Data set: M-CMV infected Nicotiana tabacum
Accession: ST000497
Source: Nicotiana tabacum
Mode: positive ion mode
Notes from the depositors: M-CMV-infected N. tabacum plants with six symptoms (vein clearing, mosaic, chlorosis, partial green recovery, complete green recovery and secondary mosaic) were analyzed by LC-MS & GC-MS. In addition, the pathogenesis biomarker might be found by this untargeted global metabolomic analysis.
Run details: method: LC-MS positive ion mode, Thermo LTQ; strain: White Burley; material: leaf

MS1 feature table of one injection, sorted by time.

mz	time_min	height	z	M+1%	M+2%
261.3	5.28	1.7e4	-	-	-
883.2	5.28	1.7e4	-	-	-
640.2	5.28	1.6e4	-	-	-
237.3	5.28	1.3e4	-	-	-
718.1	5.29	4.5e4	-	-	-
877.7	5.29	1.8e4	-	-	-
745.6	5.29	1.6e4	-	-	-
598.8	5.29	1.4e4	-	-	-
497.6	5.29	1.3e4	-	-	-
626.6	5.29	1.3e4	-	-	-
429.5	5.29	1.3e4	-	-	-
343.3	5.29	6.0e4	-	-	-
200.3	5.29	2.9e4	-	-	-
491.5	5.29	2.3e4	-	-	-
642.9	5.29	1.9e4	-	-	-
656.5	5.29	1.4e4	-	-	-
883.7	5.31	1.5e4	-	-	-
638.1	5.32	7.0e4	1	63	-
372.2	5.32	4.4e4	-	-	-
743.5	5.32	4.3e4	1	55	-
615.1	5.32	4.1e4	1	56	-
327.4	5.32	3.4e4	-	-	-
312.1	5.32	2.9e4	-	-	-
284.3	5.32	2.7e4	-	-	-
277.4	5.32	2.4e4	-	-	-
600.8	5.32	2.1e4	-	-	-
255.3	5.32	1.9e4	-	-	-
267.3	5.32	1.9e4	-	-	-
878.4	5.32	1.7e4	-	-	-
684.5	5.32	1.6e4	-	-	-
599.3	5.32	1.5e4	-	-	-
599.7	5.32	1.4e4	-	-	-
862.2	5.32	1.2e4	-	-	-
316.2	5.32	1.2e4	-	-	-
637.6	5.32	5.0e4	-	-	-
576.9	5.32	3.4e4	-	-	-
292.3	5.32	3.3e4	-	-	-
276.2	5.32	2.3e4	-	-	-
642.0	5.32	1.7e4	-	-	-
567.1	5.32	1.4e4	-	-	-
919.5	5.32	1.3e4	-	-	-
587.2	5.32	1.2e4	-	-	-
440.7	5.33	3.8e4	1	41	-
935.7	5.33	2.1e4	-	-	-
614.2	5.33	1.9e4	-	-	-
911.7	5.33	1.9e4	-	-	-
612.2	5.33	1.7e4	-	-	-
407.1	5.33	1.3e4	-	-	-
644.6	5.33	1.2e4	-	-	-
310.2	5.34	3.6e4	-	-	-
906.1	5.34	2.4e4	-	-	-
523.9	5.34	2.2e4	-	-	-
601.6	5.34	1.9e4	-	-	-
623.5	5.34	1.6e4	-	-	-
101.1	5.34	1.6e4	-	-	-
639.8	5.34	1.4e4	-	-	-
155.2	5.34	1.4e4	-	-	-
774.8	5.34	1.3e4	-	-	-
972.7	5.34	1.2e4	-	-	-
368.4	5.34	2.5e4	-	-	-
882.1	5.34	2.2e4	-	-	-
905.3	5.35	2.6e4	1	85	-
610.4	5.35	1.4e4	-	-	-
717.5	5.35	1.2e4	-	-	-
416.2	5.35	1.2e4	-	-	-
900.2	5.35	1.2e4	-	-	-
421.4	5.36	3.4e4	-	-	-
422.6	5.36	2.7e4	-	-	-
975.0	5.36	1.8e4	1	92	-
393.4	5.36	1.5e4	-	-	-
243.2	5.36	1.4e4	-	-	-
415.5	5.36	1.4e4	-	-	-
746.8	5.36	1.3e4	-	-	-
776.2	5.36	1.3e4	-	-	-
795.7	5.36	1.2e4	-	-	-
714.7	5.36	1.2e4	-	-	-
550.9	5.37	4.8e4	-	-	-
423.2	5.37	3.5e4	1	39	-
977.8	5.37	2.2e4	1	44	-
196.1	5.37	1.5e4	-	-	-
859.4	5.37	1.2e4	-	-	-
409.5	5.38	6.3e4	1	30	-
322.3	5.38	5.6e4	-	-	-
352.4	5.38	2.2e4	-	-	-
902.3	5.38	2.2e4	-	-	-
445.5	5.38	2.1e4	-	-	-
631.7	5.38	1.9e4	-	-	-
643.6	5.38	1.4e4	-	-	-
928.5	5.38	1.2e4	-	-	-
386.0	5.39	5.0e4	-	-	-
369.3	5.39	3.4e4	-	-	-
308.3	5.39	2.5e4	-	-	-
903.3	5.39	2.4e4	-	-	-
387.2	5.39	2.3e4	-	-	-
767.4	5.39	2.1e4	-	-	-
264.2	5.39	1.8e4	-	-	-
388.2	5.39	1.5e4	-	-	-
744.8	5.39	1.4e4	-	-	-
929.8	5.39	1.4e4	-	-	-
359.4	5.39	1.4e4	-	-	-
